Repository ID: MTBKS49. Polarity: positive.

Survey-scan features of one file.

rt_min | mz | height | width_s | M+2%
4.36 | 116.968 | 2.9e1 | 10 | -
4.36 | 119.960 | 2.6e1 | 4 | -
4.37 | 128.952 | 5.0e1 | 10 | -
4.37 | 142.988 | 4.6e1 | 18 | -
4.37 | 174.958 | 2.5e1 | 11 | -
4.38 | 741.210 | 6.2e1 | 5 | -
4.38 | 149.024 | 3.2e1 | 7 | -
4.38 | 126.971 | 2.4e1 | 7 | -
4.40 | 142.962 | 2.5e1 | 4 | -
4.41 | 333.084 | 6.0e1 | 3 | -
4.41 | 384.835 | 4.5e1 | 10 | -
4.41 | 281.049 | 2.4e1 | 4 | -
4.41 | 223.103 | 1.0e2 | 4 | -
4.41 | 399.020 | 7.1e1 | 4 | -
4.41 | 201.064 | 5.2e1 | 2 | -
4.41 | 178.084 | 5.0e1 | 2 | -
4.41 | 250.050 | 4.6e1 | 2 | -
4.41 | 207.077 | 3.2e1 | 3 | -
4.41 | 234.084 | 2.7e1 | 3 | -
4.42 | 382.831 | 4.1e1 | 4 | -
4.42 | 430.145 | 3.5e1 | 2 | -
4.42 | 386.838 | 2.8e1 | 4 | -
4.43 | 147.932 | 6.3e1 | 12 | -
4.45 | 112.015 | 7.9e1 | 3 | -
4.46 | 140.993 | 9.1e1 | 16 | -
4.46 | 130.966 | 5.0e1 | 22 | -
4.46 | 114.956 | 4.1e1 | 5 | -
4.47 | 536.990 | 8.3e1 | 3 | -
4.47 | 125.964 | 7.5e1 | 108 | -
4.47 | 178.989 | 5.7e1 | 35 | -
4.47 | 399.115 | 4.2e1 | 3 | -
4.47 | 142.990 | 4.3e1 | 4 | -
4.47 | 100.957 | 3.6e1 | 18 | -
4.47 | 135.971 | 2.7e1 | 4 | -
4.48 | 237.064 | 3.0e1 | 4 | -
4.51 | 181.120 | 4.3e1 | 3 | -
4.52 | 114.959 | 5.4e1 | 18 | -
4.54 | 696.117 | 9.1e1 | 4 | -
4.54 | 534.048 | 7.6e1 | 4 | -
4.54 | 347.163 | 7.3e1 | 3 | -
4.54 | 529.050 | 6.3e1 | 5 | -
4.54 | 692.108 | 4.4e1 | 4 | -
4.54 | 1503.812 | 4.2e1 | 2 | -
4.54 | 923.661 | 3.5e1 | 3 | -
4.55 | 725.222 | 9.9e1 | 2 | -
4.55 | 635.084 | 9.7e1 | 4 | -
4.55 | 695.130 | 7.7e1 | 5 | -
4.55 | 705.051 | 7.7e1 | 5 | -
4.55 | 646.096 | 7.3e1 | 3 | -
4.55 | 715.113 | 7.1e1 | 4 | -
4.55 | 680.103 | 6.9e1 | 4 | -
4.55 | 548.061 | 6.3e1 | 5 | -
4.55 | 706.043 | 5.9e1 | 4 | -
4.55 | 1163.349 | 5.8e1 | 2 | -
4.55 | 709.047 | 5.3e1 | 2 | -
4.55 | 1212.735 | 5.2e1 | 2 | -
4.55 | 1341.134 | 4.1e1 | 3 | -
4.55 | 619.121 | 4.1e1 | 2 | -
4.55 | 703.048 | 3.7e1 | 4 | -
4.55 | 637.076 | 3.6e1 | 5 | -
4.55 | 550.059 | 3.5e1 | 3 | -
4.55 | 1502.333 | 3.1e1 | 2 | -
4.55 | 598.138 | 2.8e1 | 4 | -
4.55 | 685.088 | 2.6e1 | 4 | -
4.56 | 707.045 | 1.0e2 | 3 | -
4.56 | 704.054 | 5.8e1 | 4 | -
4.56 | 618.120 | 5.8e1 | 4 | -
4.56 | 575.076 | 3.7e1 | 4 | -
4.56 | 129.053 | 3.2e1 | 5 | -
4.56 | 671.072 | 2.8e1 | 3 | -
4.57 | 574.084 | 5.7e1 | 5 | -
4.57 | 716.127 | 2.9e1 | 4 | -
4.58 | 382.839 | 3.5e1 | 6 | -
4.59 | 503.184 | 6.2e1 | 4 | -
4.60 | 383.837 | 2.5e1 | 5 | -
4.60 | 116.953 | 2.4e1 | 5 | -
4.61 | 130.968 | 2.4e1 | 5 | -
4.62 | 142.991 | 4.7e1 | 6 | -
4.62 | 126.965 | 3.1e1 | 11 | -
4.62 | 102.506 | 2.3e1 | 26 | -
4.63 | 182.961 | 5.6e1 | 4 | -
4.63 | 609.179 | 4.9e1 | 4 | -
4.63 | 124.959 | 2.9e1 | 30 | -
4.64 | 142.963 | 2.7e1 | 5 | -
4.65 | 603.202 | 3.2e1 | 5 | -
4.66 | 783.294 | 4.3e1 | 3 | -
4.66 | 108.962 | 2.9e1 | 14 | -
4.68 | 100.956 | 3.4e1 | 10 | -
4.68 | 135.969 | 2.4e1 | 23 | -
4.68 | 306.092 | 6.3e1 | 3 | -
4.68 | 305.081 | 5.8e1 | 4 | -
4.68 | 133.974 | 4.8e1 | 19 | -
4.68 | 292.078 | 4.7e1 | 4 | -
4.68 | 149.024 | 3.1e1 | 3 | -
4.69 | 130.064 | 8.2e1 | 3 | -
4.70 | 149.932 | 6.5e1 | 38 | -
4.71 | 382.839 | 3.2e1 | 5 | -
4.71 | 380.835 | 2.9e1 | 10 | -
4.71 | 110.976 | 2.3e1 | 11 | -
4.72 | 305.967 | 8.1e1 | 3 | -
